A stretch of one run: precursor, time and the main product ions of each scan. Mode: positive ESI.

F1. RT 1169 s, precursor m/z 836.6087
184.0299, 100.00 | 185.0331, 27.08 | 186.0266, 10.03

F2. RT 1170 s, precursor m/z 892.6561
526.4653, 42.04 | 575.6432, 28.56 | 610.2585, 31.91 | 632.6247, 31.69 | 651.7078, 57.37 | 707.7559, 100.00 | 709.6393, 24.84 | 751.8036, 57.86 | 760.6646, 48.49 | 761.4702, 62.35 | 791.5730, 54.88 | 830.9164, 25.59 | 832.7361, 62.74 | 833.9835, 41.77

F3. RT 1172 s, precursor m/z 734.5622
183.9776, 100.00 | 184.9843, 26.81 | 185.9843, 11.79

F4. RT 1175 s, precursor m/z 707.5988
125.0003, 2.20 | 184.0742, 100.00 | 185.0779, 26.86 | 186.0786, 11.87

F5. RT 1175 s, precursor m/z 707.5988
184.0400, 100.00 | 185.0293, 30.64 | 186.0135, 14.51 | 689.5837, 6.95

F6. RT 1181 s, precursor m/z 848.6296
184.0719, 70.17 | 185.0330, 24.63 | 198.2041, 13.26 | 247.0749, 16.77 | 564.2419, 12.92 | 566.4421, 25.37 | 605.6724, 59.57 | 625.6904, 15.98 | 665.6148, 17.19 | 747.9810, 16.06 | 761.5367, 11.04 | 789.6811, 100.00 | 790.7073, 87.21 | 831.6546, 37.79

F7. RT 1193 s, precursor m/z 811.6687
184.0043, 100.00 | 185.0000, 25.27 | 186.0192, 17.61 | 626.7697, 4.08 | 631.7178, 3.11 | 670.3981, 2.59 | 753.1017, 3.26 | 753.7417, 41.28

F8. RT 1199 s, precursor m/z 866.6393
293.6779, 4.15 | 361.1624, 4.46 | 385.2756, 5.11 | 478.2746, 7.40 | 571.7802, 5.20 | 583.5651, 4.79 | 627.7275, 5.96 | 681.4913, 100.00 | 686.7108, 6.68 | 701.5997, 5.04 | 748.6656, 6.34 | 749.6697, 13.46 | 806.7016, 18.09 | 846.5898, 5.01

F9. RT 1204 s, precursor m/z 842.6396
184.0295, 3.99 | 506.3944, 2.48 | 544.3665, 4.11 | 657.6251, 52.10 | 659.4012, 2.63 | 700.1010, 2.21 | 701.5605, 100.00 | 714.5880, 2.42 | 744.5464, 4.08 | 783.0126, 4.42 | 783.6193, 35.84 | 810.6887, 3.17

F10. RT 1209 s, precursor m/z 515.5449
242.2489, 4.00 | 243.2520, 4.24 | 259.3134, 10.21 | 260.3169, 12.09 | 261.3200, 3.11 | 271.3135, 69.78 | 272.3168, 100.00 | 273.3203, 26.32 | 289.3241, 28.66 | 290.3275, 38.96 | 291.3306, 7.78 | 496.5315, 7.98 | 497.5348, 3.72 | 515.5448, 6.54

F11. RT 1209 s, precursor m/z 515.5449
273.3123, 4.54 | 289.3147, 5.43 | 290.3139, 7.40 | 484.5427, 8.78 | 496.7907, 100.00

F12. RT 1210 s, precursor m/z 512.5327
242.2487, 2.89 | 258.3071, 12.37 | 270.3073, 100.00 | 288.3179, 23.29 | 494.5222, 4.04 | 512.5325, 11.36

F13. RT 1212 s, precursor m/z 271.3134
81.1131, 15.15 | 84.1198, 14.12 | 88.1083, 9.27 | 107.1330, 13.20 | 109.0420, 8.22 | 121.1418, 14.94 | 135.0831, 100.00 | 163.0880, 18.69 | 171.0881, 9.34 | 211.2519, 13.55 | 212.1894, 14.79 | 215.2539, 20.85 | 228.2767, 10.02 | 253.1980, 38.45

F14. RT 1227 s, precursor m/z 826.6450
562.5217, 2.58 | 579.7202, 3.02 | 603.5998, 4.49 | 626.7199, 5.34 | 629.6916, 6.48 | 641.5337, 19.78 | 659.6192, 5.27 | 714.7820, 3.05 | 739.5876, 3.59 | 767.3611, 10.83 | 768.6699, 100.00 | 783.5352, 2.60 | 794.6920, 3.09 | 808.7330, 6.15

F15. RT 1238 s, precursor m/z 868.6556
183.9797, 3.12 | 238.9966, 3.94 | 246.2709, 2.48 | 403.2082, 2.49 | 530.2936, 5.11 | 589.5037, 3.35 | 594.4713, 3.12 | 629.7675, 5.18 | 683.5727, 100.00 | 727.5931, 27.00 | 765.3610, 3.99 | 775.4675, 7.23 | 810.6251, 31.45 | 850.4988, 2.45

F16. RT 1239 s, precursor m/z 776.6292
386.3280, 2.30 | 390.3364, 4.24 | 391.2691, 7.49 | 392.2613, 3.74 | 591.5746, 11.15 | 634.5355, 3.00 | 635.5250, 100.00 | 733.4680, 12.12 | 758.4926, 3.42

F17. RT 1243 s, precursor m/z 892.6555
373.2620, 2.15 | 606.7803, 4.09 | 653.7168, 10.71 | 707.7120, 26.34 | 735.6998, 6.93 | 747.7164, 9.70 | 756.6590, 10.28 | 760.6523, 27.20 | 761.7063, 19.70 | 792.9810, 3.82 | 832.9722, 4.38 | 833.8210, 18.86 | 834.7006, 100.00 | 874.4785, 9.28

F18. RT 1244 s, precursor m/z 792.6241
184.0437, 30.54 | 606.6873, 4.40 | 607.6236, 10.41 | 612.6394, 2.52 | 650.3932, 2.72 | 651.5787, 100.00 | 733.7042, 7.21 | 734.5695, 74.37 | 749.4224, 2.13

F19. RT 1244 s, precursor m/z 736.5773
184.0743, 100.00 | 185.0779, 25.17 | 186.0786, 10.69

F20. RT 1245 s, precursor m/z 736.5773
184.0661, 100.00 | 185.0412, 25.61 | 186.0446, 10.56

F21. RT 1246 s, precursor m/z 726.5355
361.2419, 16.04 | 362.2477, 32.45 | 363.2628, 24.29 | 364.2418, 65.87 | 365.2343, 100.00 | 366.2211, 52.73 | 585.6090, 2.63 | 708.5153, 34.74

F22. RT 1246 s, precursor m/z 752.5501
361.2751, 15.92 | 362.3076, 28.86 | 363.3153, 17.92 | 364.2927, 26.93 | 365.2869, 34.33 | 366.2801, 16.21 | 387.3258, 8.40 | 388.3384, 17.83 | 389.3702, 15.17 | 390.3146, 66.55 | 391.3085, 100.00 | 392.3035, 62.79 | 611.5930, 2.46 | 734.5733, 41.50

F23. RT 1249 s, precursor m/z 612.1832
221.1470, 6.18 | 223.0902, 2.75 | 266.9884, 2.57 | 269.0231, 2.39 | 281.0902, 5.52 | 282.0485, 3.49 | 283.0576, 5.28 | 355.1192, 68.16 | 356.1106, 47.73 | 357.0939, 100.00 | 371.1780, 2.70 | 373.1573, 4.77 | 579.1174, 8.39 | 595.0967, 3.83

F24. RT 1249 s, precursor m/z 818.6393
184.0214, 28.20 | 578.4218, 3.33 | 677.5623, 100.00 | 759.9297, 3.03 | 760.6089, 36.33

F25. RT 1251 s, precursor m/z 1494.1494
734.5425, 100.00 | 748.5945, 14.59 | 760.5532, 98.34 | 761.3771, 2.42 | 774.5515, 14.22 | 917.5354, 7.96 | 943.6118, 7.10 | 1435.0798, 6.34

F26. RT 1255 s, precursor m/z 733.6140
184.0533, 100.00 | 185.0080, 40.41 | 186.1232, 9.20 | 715.6772, 17.58

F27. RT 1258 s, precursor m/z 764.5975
125.0004, 2.01 | 184.0742, 100.00 | 185.0779, 45.61 | 186.0786, 49.07 | 187.0822, 10.82

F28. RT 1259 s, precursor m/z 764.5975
184.0182, 100.00 | 184.9995, 49.78 | 186.0146, 49.27 | 187.0468, 12.37 | 499.3356, 2.31

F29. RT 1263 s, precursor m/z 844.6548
184.0226, 100.00 | 247.2133, 4.21 | 281.1795, 5.83 | 478.5456, 5.71 | 506.4323, 7.92 | 578.6245, 10.28 | 587.4905, 4.15 | 657.8904, 6.99 | 659.7180, 34.30 | 663.5898, 3.71 | 703.7446, 91.11 | 784.6956, 15.94 | 785.5357, 3.11 | 826.4550, 4.05

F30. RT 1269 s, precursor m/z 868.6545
245.9611, 16.81 | 255.2588, 5.42 | 504.2427, 100.00 | 586.4646, 26.17 | 683.5795, 70.61 | 698.3464, 5.70 | 750.4987, 8.84 | 808.6423, 62.30 | 809.6555, 28.52 | 810.7344, 74.46 | 825.6011, 8.20 | 838.2864, 5.96 | 850.8394, 3.67

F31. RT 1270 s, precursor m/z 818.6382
95.0857, 4.79 | 109.1013, 3.39 | 125.0003, 3.89 | 135.1169, 2.90 | 184.0741, 100.00 | 293.2851, 2.97 | 367.3224, 3.71 | 504.3445, 10.04 | 505.3461, 5.65 | 506.3622, 6.66 | 526.3307, 5.62 | 527.3337, 4.27 | 633.5864, 8.54 | 677.5524, 28.69

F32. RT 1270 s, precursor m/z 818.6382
183.9957, 6.07 | 504.3667, 5.88 | 505.4142, 3.02 | 506.3593, 3.67 | 526.4443, 3.26 | 633.5664, 56.69 | 675.8431, 7.18 | 676.7855, 17.00 | 677.5489, 100.00 | 759.5439, 4.72 | 760.5618, 6.13

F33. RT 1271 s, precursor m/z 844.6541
184.0449, 6.05 | 377.6640, 3.08 | 562.3472, 4.94 | 577.5752, 3.12 | 581.5895, 3.61 | 631.1802, 3.04 | 659.6839, 100.00 | 671.7578, 3.12 | 689.0118, 8.53 | 703.6990, 40.77 | 730.4268, 3.63 | 785.6070, 7.20 | 786.7540, 23.49 | 825.6448, 2.72

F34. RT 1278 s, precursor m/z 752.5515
359.1984, 15.88 | 360.2155, 28.69 | 361.2242, 17.19 | 364.3016, 2.21 | 365.2339, 2.19 | 391.4156, 2.83 | 392.2742, 60.21 | 393.2667, 100.00 | 394.2479, 55.22 | 611.5250, 23.24 | 733.6274, 3.42 | 734.5496, 30.22

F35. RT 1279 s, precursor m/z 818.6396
95.0862, 3.95 | 97.1014, 2.70 | 121.1016, 2.49 | 146.9824, 6.01 | 147.1188, 2.61 | 184.0743, 100.00 | 300.1707, 2.49 | 504.3448, 2.76 | 530.3585, 2.66 | 536.0461, 2.47 | 633.5839, 21.08 | 677.5513, 24.01 | 679.9724, 2.50 | 759.5264, 9.43

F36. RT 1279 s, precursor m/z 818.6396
184.1161, 6.51 | 633.6185, 100.00 | 677.6046, 78.08 | 759.5094, 22.51 | 760.6170, 51.66

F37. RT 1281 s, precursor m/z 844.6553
184.2351, 3.14 | 281.2295, 8.21 | 292.2070, 8.59 | 534.5003, 2.69 | 562.9132, 2.99 | 578.5089, 7.47 | 642.6468, 6.68 | 659.7186, 100.00 | 660.6948, 4.02 | 688.4620, 10.41 | 703.6686, 67.87 | 704.6691, 2.96 | 785.6234, 4.59 | 786.5286, 18.97

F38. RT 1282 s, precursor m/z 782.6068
184.0225, 100.00 | 599.5382, 2.97 | 641.5411, 11.19 | 723.5472, 12.74

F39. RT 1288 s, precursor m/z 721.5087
184.0742, 78.47 | 185.0735, 33.06 | 186.1428, 24.29 | 280.2850, 27.32 | 539.4700, 17.90 | 579.5640, 40.19 | 580.5153, 16.82 | 581.6375, 100.00 | 607.4431, 23.94 | 662.7663, 99.37 | 663.6583, 60.06 | 679.5092, 19.48 | 703.9196, 16.58 | 705.1276, 33.28

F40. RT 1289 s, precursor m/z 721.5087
184.0302, 18.19 | 280.2639, 36.04 | 281.2206, 8.13 | 282.3311, 4.69 | 339.4046, 12.37 | 419.3857, 11.77 | 480.3127, 6.63 | 482.5081, 13.55 | 578.4128, 25.76 | 579.8232, 40.92 | 580.6534, 100.00 | 581.9656, 12.52 | 616.4629, 5.28 | 661.5947, 17.37

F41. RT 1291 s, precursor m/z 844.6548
183.9948, 100.00 | 307.3719, 2.31 | 428.4196, 5.44 | 525.5257, 2.34 | 534.6262, 2.23 | 537.5210, 5.47 | 550.4478, 10.42 | 659.7342, 81.84 | 676.0573, 2.13 | 703.6334, 29.37 | 785.5873, 2.74 | 786.7352, 18.66 | 809.5645, 2.60 | 826.5875, 2.74

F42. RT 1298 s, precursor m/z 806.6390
110.1326, 2.44 | 124.9997, 2.69 | 168.8186, 2.47 | 170.8609, 2.47 | 184.0738, 100.00 | 206.9041, 2.55 | 231.0985, 2.71 | 246.0889, 10.98 | 321.1812, 2.54 | 343.1963, 18.14 | 440.1947, 2.68 | 477.2317, 5.16 | 665.5529, 11.42 | 758.6669, 2.43

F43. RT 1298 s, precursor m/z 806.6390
184.0170, 16.80 | 245.9540, 5.74 | 467.3259, 2.08 | 522.2702, 3.33 | 633.5091, 2.38 | 635.4200, 2.11 | 637.5930, 4.78 | 665.5089, 100.00 | 746.5271, 2.10 | 747.5751, 5.70 | 748.5806, 43.87 | 763.4340, 64.84 | 764.3972, 5.95 | 788.5830, 3.50

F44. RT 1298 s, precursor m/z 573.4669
133.1647, 47.53 | 271.2031, 58.84 | 272.3293, 31.40 | 319.3789, 72.80 | 401.8572, 27.34 | 447.1845, 27.25 | 481.5230, 43.73 | 497.5549, 26.86 | 499.6529, 100.00 | 517.5611, 36.21 | 537.4973, 32.50 | 554.6834, 64.06 | 555.7144, 53.86 | 556.6105, 77.69

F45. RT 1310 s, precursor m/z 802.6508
184.0041, 100.00 | 185.0197, 22.34 | 186.0216, 6.45 | 385.2784, 6.82 | 418.2991, 22.20 | 784.6237, 3.57

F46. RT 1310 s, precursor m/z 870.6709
285.3041, 8.20 | 310.0224, 3.61 | 416.2728, 2.73 | 506.5347, 3.83 | 511.4183, 5.29 | 565.6718, 4.54 | 685.8182, 100.00 | 729.6243, 21.14 | 776.6798, 4.33 | 777.8198, 3.63 | 811.5038, 4.57 | 812.9833, 17.63 | 824.5276, 6.37 | 852.7888, 7.48

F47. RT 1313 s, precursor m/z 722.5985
184.0738, 100.00 | 185.0774, 26.25 | 186.0782, 11.07

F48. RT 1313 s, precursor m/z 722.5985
184.0693, 100.00 | 185.0385, 34.57 | 186.0291, 11.78

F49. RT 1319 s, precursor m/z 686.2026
149.0455, 42.55 | 221.0853, 44.31 | 225.0440, 47.51 | 239.0959, 36.33 | 341.0189, 32.62 | 343.0173, 35.69 | 355.0716, 57.62 | 356.0725, 34.47 | 357.0695, 62.89 | 359.0300, 99.80 | 360.0305, 60.06 | 361.0279, 100.00 | 429.0905, 24.90 | 431.0889, 52.10

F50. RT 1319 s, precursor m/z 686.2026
221.0328, 3.44 | 341.0155, 12.18 | 342.0230, 7.60 | 343.0336, 15.19 | 355.0608, 11.47 | 356.0841, 8.00 | 357.0813, 13.31 | 429.0929, 54.25 | 430.1384, 51.42 | 431.0942, 100.00 | 446.1073, 2.67 | 447.1223, 2.37

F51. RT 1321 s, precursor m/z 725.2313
184.0262, 6.72 | 201.1252, 5.64 | 364.3626, 10.52 | 365.3414, 38.16 | 380.3880, 9.94 | 421.9291, 9.79 | 441.5098, 6.07 | 533.3854, 10.39 | 584.8274, 8.84 | 627.5417, 8.85 | 666.6491, 5.47 | 681.5673, 100.00 | 682.6280, 35.45 | 707.5757, 48.68

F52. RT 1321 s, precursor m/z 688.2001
149.0454, 32.89 | 221.0852, 24.10 | 225.0439, 25.15 | 227.0405, 23.90 | 343.0167, 33.35 | 357.0691, 51.90 | 358.0692, 23.94 | 359.0303, 34.38 | 359.0691, 23.99 | 360.0301, 38.89 | 361.0273, 100.00 | 362.0278, 49.02 | 363.0256, 42.21 | 431.0880, 32.54

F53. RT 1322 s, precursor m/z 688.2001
341.9939, 7.52 | 343.0074, 15.93 | 344.0343, 9.11 | 345.0181, 8.10 | 355.0877, 5.67 | 356.0501, 6.88 | 357.0644, 20.21 | 358.0497, 9.66 | 359.0662, 9.92 | 429.1539, 17.07 | 430.1128, 32.18 | 431.1077, 100.00 | 432.0955, 61.62 | 433.0706, 84.77

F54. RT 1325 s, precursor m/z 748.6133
184.0740, 100.00 | 184.0983, 2.37 | 185.0777, 22.80 | 186.0785, 10.25

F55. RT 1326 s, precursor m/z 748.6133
184.0118, 100.00 | 185.0480, 28.76 | 186.0271, 10.72

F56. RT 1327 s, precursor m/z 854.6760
277.2646, 12.41 | 404.9876, 18.56 | 490.2709, 51.65 | 526.3504, 9.43 | 563.4990, 54.94 | 629.6816, 14.17 | 631.5762, 17.00 | 669.4639, 9.85 | 740.7429, 100.00 | 794.5984, 25.96 | 795.7333, 36.12 | 796.7339, 39.50 | 811.6760, 15.51 | 816.5829, 11.67

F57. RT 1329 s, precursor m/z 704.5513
95.0852, 3.81 | 184.0733, 5.94 | 266.2835, 10.09 | 267.2888, 11.99 | 268.2906, 5.05 | 314.2795, 7.85 | 315.2812, 6.51 | 339.2907, 56.54 | 340.2943, 100.00 | 341.2972, 67.58 | 364.2599, 8.33 | 365.2657, 12.68 | 366.2678, 7.65 | 563.5372, 5.18

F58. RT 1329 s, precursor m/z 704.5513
266.2712, 2.24 | 314.3247, 3.19 | 339.2841, 19.17 | 340.2882, 32.08 | 341.2764, 22.64 | 364.2688, 66.06 | 365.2757, 100.00 | 366.2487, 58.54 | 390.2281, 7.40 | 391.2590, 12.98 | 392.2517, 9.16 | 393.2734, 2.82 | 563.5409, 8.05 | 686.5294, 37.87

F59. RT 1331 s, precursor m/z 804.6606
389.3953, 11.50 | 390.3543, 45.97 | 415.3203, 41.02 | 416.2964, 29.66 | 419.3271, 6.15 | 420.4313, 6.56 | 619.6699, 21.04 | 663.6191, 100.00 | 664.5673, 6.31 | 702.4328, 7.74 | 703.6669, 20.59 | 746.6615, 8.40 | 761.5206, 49.68 | 786.7576, 18.42

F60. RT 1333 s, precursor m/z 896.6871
479.2737, 24.04 | 485.3329, 10.76 | 574.5090, 18.41 | 611.0872, 14.88 | 612.5836, 12.43 | 613.4347, 21.02 | 633.3583, 30.13 | 711.7659, 41.16 | 775.3768, 10.55 | 836.5043, 18.27 | 838.7247, 100.00 | 877.7522, 13.22 | 878.4251, 8.56 | 879.7785, 23.36

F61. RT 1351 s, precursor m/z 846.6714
184.0401, 12.21 | 518.5427, 5.36 | 546.2662, 3.49 | 578.3680, 3.60 | 598.1835, 3.00 | 660.7573, 8.91 | 661.7330, 72.90 | 664.4108, 9.63 | 705.6174, 100.00 | 714.6094, 2.28 | 787.6191, 5.95 | 788.5992, 59.91 | 811.4660, 7.42 | 826.0707, 3.31

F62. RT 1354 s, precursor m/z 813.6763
184.0714, 100.00 | 185.0500, 23.22 | 186.0258, 7.48 | 753.5460, 3.55 | 794.9270, 6.90 | 795.8141, 20.98

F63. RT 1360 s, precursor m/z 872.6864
266.1045, 2.19 | 309.6871, 2.00 | 385.3442, 4.47 | 540.3810, 4.38 | 568.0189, 5.17 | 687.6320, 100.00 | 731.5693, 70.70 | 742.5373, 2.75 | 813.5202, 6.46 | 814.8264, 3.42 | 826.6032, 2.47 | 854.7584, 3.41 | 855.7361, 3.18

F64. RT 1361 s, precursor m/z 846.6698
184.0316, 11.41 | 592.5982, 2.56 | 661.6346, 100.00 | 705.4875, 52.39 | 786.5262, 2.13 | 787.6425, 5.69 | 788.4443, 2.28

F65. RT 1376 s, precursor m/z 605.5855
247.1637, 2.61 | 265.1748, 11.72 | 267.3150, 2.98 | 299.2115, 63.67 | 300.1948, 4.01 | 341.2778, 17.16 | 346.2882, 63.48 | 369.2955, 12.61 | 531.5460, 2.09 | 569.6227, 5.86 | 570.5440, 100.00 | 587.5060, 5.85 | 588.5292, 81.10

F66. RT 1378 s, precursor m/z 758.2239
149.0456, 48.73 | 167.0563, 22.08 | 221.0855, 31.13 | 225.0441, 29.25 | 239.0962, 27.37 | 281.0524, 39.65 | 285.0112, 12.09 | 299.0632, 100.00 | 341.0193, 27.08 | 344.9781, 16.98 | 355.0716, 43.16 | 359.0301, 73.83 | 415.0387, 48.83 | 429.0906, 15.82

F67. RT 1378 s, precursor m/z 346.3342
81.0695, 7.10 | 83.1022, 5.39 | 95.1041, 5.26 | 97.0756, 8.19 | 111.1305, 5.46 | 121.0960, 19.17 | 135.0665, 19.12 | 149.1112, 10.94 | 163.1376, 5.56 | 254.2641, 57.86 | 271.2810, 12.50 | 272.2965, 100.00 | 290.2656, 6.90 | 328.3961, 5.59

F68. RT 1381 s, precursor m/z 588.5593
225.1845, 19.69 | 243.2072, 14.48 | 254.2753, 3.20 | 271.2906, 3.48 | 272.2895, 11.12 | 290.2867, 10.00 | 299.2461, 59.96 | 300.2614, 8.07 | 346.3531, 71.78 | 568.6291, 4.24 | 569.6176, 24.22 | 570.5598, 100.00

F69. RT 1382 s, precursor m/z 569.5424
135.1289, 8.62 | 137.0961, 5.15 | 149.1532, 5.90 | 151.1873, 3.05 | 163.1940, 3.25 | 171.2054, 2.55 | 207.1870, 4.91 | 225.2193, 53.47 | 252.3143, 3.66 | 253.2979, 20.56 | 271.3290, 100.00 | 299.2677, 11.21 | 327.3776, 18.42 | 495.4919, 7.43

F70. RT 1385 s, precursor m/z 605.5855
299.2024, 54.00 | 300.2111, 39.65 | 341.3931, 3.34 | 342.3049, 4.66 | 346.2841, 41.89 | 347.3043, 41.28 | 570.6226, 4.25 | 571.5624, 100.00 | 587.8668, 2.83 | 588.6785, 17.70 | 589.5347, 91.89

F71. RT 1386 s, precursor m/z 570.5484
123.0953, 7.03 | 135.0173, 12.84 | 149.0926, 8.67 | 225.1726, 61.72 | 226.1731, 19.41 | 254.2476, 27.88 | 255.2473, 12.01 | 272.2462, 100.00 | 273.2832, 49.02 | 299.2207, 14.60 | 300.2329, 10.80 | 328.3115, 15.87 | 329.3276, 7.40 | 497.5291, 7.48

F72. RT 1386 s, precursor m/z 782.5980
294.3374, 2.93 | 295.2997, 2.46 | 389.2852, 26.27 | 390.2722, 50.20 | 391.2873, 30.96 | 392.2842, 70.31 | 393.2621, 100.00 | 394.2475, 50.59 | 602.5339, 7.15 | 620.5056, 3.43 | 641.5706, 19.14 | 763.6818, 5.94 | 764.5472, 30.76

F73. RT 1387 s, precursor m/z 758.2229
149.0455, 47.97 | 167.0563, 23.30 | 221.0855, 29.86 | 225.0441, 31.35 | 239.0961, 27.32 | 281.0524, 42.41 | 285.0111, 13.01 | 299.0631, 100.00 | 341.0192, 27.54 | 344.9780, 18.25 | 355.0716, 41.46 | 359.0301, 75.05 | 415.0385, 50.78 | 429.0908, 17.08

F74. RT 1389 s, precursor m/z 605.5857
265.2620, 6.16 | 267.2262, 2.42 | 299.2164, 92.38 | 300.2881, 6.40 | 341.3982, 6.45 | 346.3004, 79.64 | 570.6171, 96.97 | 587.6641, 8.45 | 588.6345, 100.00

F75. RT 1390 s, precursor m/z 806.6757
294.2875, 4.21 | 364.2068, 7.81 | 390.2698, 4.51 | 392.2438, 100.00 | 415.3026, 60.89 | 418.3563, 2.90 | 420.2882, 2.67 | 421.3133, 3.66 | 422.3409, 3.66 | 443.3412, 5.07 | 538.3740, 2.08 | 665.5248, 26.05 | 788.5677, 21.01

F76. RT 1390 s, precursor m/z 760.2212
149.0457, 52.44 | 184.0745, 71.19 | 221.0855, 33.01 | 239.0963, 28.30 | 281.0526, 39.36 | 299.0634, 100.00 | 300.0638, 36.40 | 301.0609, 54.35 | 355.0722, 34.18 | 357.0698, 35.16 | 359.0303, 47.78 | 361.0283, 45.39 | 415.0387, 35.91 | 417.0372, 43.58

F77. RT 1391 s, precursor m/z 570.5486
121.0441, 4.14 | 123.0873, 5.26 | 135.0857, 11.19 | 137.1611, 5.02 | 149.0901, 7.51 | 151.1428, 6.03 | 225.1619, 51.51 | 254.2870, 31.13 | 271.2894, 6.43 | 272.3028, 100.00 | 299.2669, 27.91 | 328.3481, 15.83 | 371.1956, 4.97 | 496.5919, 11.37

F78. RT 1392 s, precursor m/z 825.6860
183.9770, 100.00 | 683.0638, 2.64 | 683.8084, 10.71 | 684.6285, 99.22 | 766.5151, 25.63 | 807.6642, 19.71

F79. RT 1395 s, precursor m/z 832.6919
184.0632, 38.67 | 281.0208, 33.50 | 355.0175, 76.22 | 356.0642, 17.35 | 364.2488, 20.20 | 390.2522, 100.00 | 443.4060, 51.81 | 469.3796, 18.55 | 647.6002, 26.76 | 691.6277, 41.50 | 773.8900, 20.64 | 774.7603, 27.03 | 814.6328, 39.48 | 815.5144, 20.46

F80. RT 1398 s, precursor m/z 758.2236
149.0453, 51.22 | 167.0560, 23.33 | 221.0852, 29.20 | 225.0438, 32.71 | 239.0958, 30.98 | 281.0521, 41.16 | 285.0106, 13.09 | 299.0627, 100.00 | 341.0187, 27.00 | 344.9777, 16.75 | 355.0711, 43.26 | 359.0296, 75.88 | 415.0381, 53.76 | 429.0902, 15.81

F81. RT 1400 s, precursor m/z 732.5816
339.2623, 15.78 | 340.2805, 24.32 | 341.2817, 17.36 | 365.3288, 2.64 | 392.2776, 61.82 | 393.2889, 100.00 | 394.2612, 59.03 | 591.5250, 2.52 | 714.5511, 28.64

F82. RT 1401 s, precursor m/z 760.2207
149.0455, 31.05 | 184.0741, 100.00 | 221.0851, 17.72 | 239.0957, 17.70 | 281.0519, 20.36 | 299.0629, 54.79 | 300.0635, 22.09 | 301.0605, 26.90 | 355.0711, 23.27 | 357.0695, 19.32 | 359.0296, 29.71 | 361.0278, 25.95 | 417.0360, 29.44 | 431.0887, 17.74

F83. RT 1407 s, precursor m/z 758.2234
149.0454, 35.28 | 167.0560, 14.36 | 221.0851, 28.61 | 225.0438, 21.22 | 239.0960, 24.52 | 281.0522, 35.16 | 299.0629, 100.00 | 341.0187, 19.62 | 344.9774, 8.10 | 355.0712, 47.39 | 359.0298, 59.08 | 415.0381, 52.78 | 429.0901, 33.18 | 503.1091, 17.10

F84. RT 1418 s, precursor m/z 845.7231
123.8838, 2.70 | 163.8764, 2.79 | 184.0738, 100.00 | 185.0779, 30.13 | 186.0784, 19.64 | 186.2063, 2.42 | 264.3210, 2.78 | 267.7009, 2.51 | 335.1312, 2.53 | 718.0490, 2.60 | 740.0249, 2.73 | 787.6292, 3.48 | 821.9207, 3.50 | 827.1155, 3.77

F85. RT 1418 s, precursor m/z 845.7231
184.1152, 100.00 | 185.0922, 47.22 | 185.9156, 33.30 | 268.2902, 21.62 | 486.4429, 9.25 | 530.9336, 14.04 | 630.6178, 18.97 | 656.8494, 8.03 | 661.1464, 9.48 | 676.1218, 13.40 | 761.9272, 7.95 | 787.6394, 15.31 | 816.4684, 49.58 | 836.2532, 13.05

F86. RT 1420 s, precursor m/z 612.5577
121.0847, 20.65 | 149.0451, 21.30 | 184.0706, 53.91 | 221.0845, 20.18 | 259.2873, 18.92 | 355.0688, 55.80 | 357.0683, 100.00 | 359.2354, 19.61 | 454.4397, 20.12 | 465.2339, 21.22 | 468.1676, 19.29 | 524.3223, 20.29 | 537.4881, 19.72 | 577.5151, 37.81

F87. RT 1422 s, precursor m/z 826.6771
183.9404, 100.00 | 525.5534, 2.28 | 646.6484, 2.61 | 659.5883, 4.62 | 685.5861, 69.43 | 766.4647, 3.71 | 767.6423, 18.87 | 796.5391, 12.66 | 797.4074, 4.84 | 804.7698, 4.45 | 807.9080, 2.40 | 808.7127, 7.00

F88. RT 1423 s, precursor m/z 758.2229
149.0454, 53.71 | 167.0563, 25.61 | 221.0853, 28.69 | 225.0440, 30.30 | 239.0960, 26.34 | 281.0523, 41.21 | 285.0107, 13.48 | 299.0631, 100.00 | 341.0191, 23.02 | 344.9779, 20.67 | 355.0711, 39.97 | 359.0301, 73.39 | 415.0387, 44.24 | 429.0903, 11.36

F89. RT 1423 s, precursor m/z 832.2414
149.0456, 30.03 | 167.0564, 12.77 | 221.0856, 32.28 | 225.0441, 21.29 | 239.0963, 30.22 | 281.0525, 21.36 | 285.0112, 22.38 | 299.0633, 52.05 | 341.0196, 11.07 | 344.9782, 10.30 | 355.0717, 100.00 | 359.0302, 31.64 | 400.9866, 7.73 | 415.0388, 25.37

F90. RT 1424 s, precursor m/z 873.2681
185.1863, 4.10 | 463.2000, 6.56 | 616.3340, 5.77 | 631.0505, 9.35 | 631.7020, 4.58 | 687.6996, 10.48 | 688.9349, 9.38 | 718.8927, 5.61 | 731.7328, 100.00 | 732.7011, 40.33 | 813.6221, 18.62 | 828.6671, 4.49 | 829.6197, 91.16 | 830.6667, 43.55

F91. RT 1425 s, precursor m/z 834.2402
149.0456, 59.13 | 167.0564, 26.95 | 221.0855, 49.98 | 225.0442, 34.86 | 239.0963, 48.54 | 281.0524, 29.59 | 285.0111, 33.40 | 299.0632, 73.49 | 300.0638, 29.93 | 301.0606, 34.01 | 355.0717, 100.00 | 356.0723, 48.54 | 357.0698, 72.75 | 359.0300, 34.40

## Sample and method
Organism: Homo sapiens
Mass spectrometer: LTQ Orbitrap Velos
Material: cells
Treatment: mock infection
Strain: HEK293T-ACE2
Title: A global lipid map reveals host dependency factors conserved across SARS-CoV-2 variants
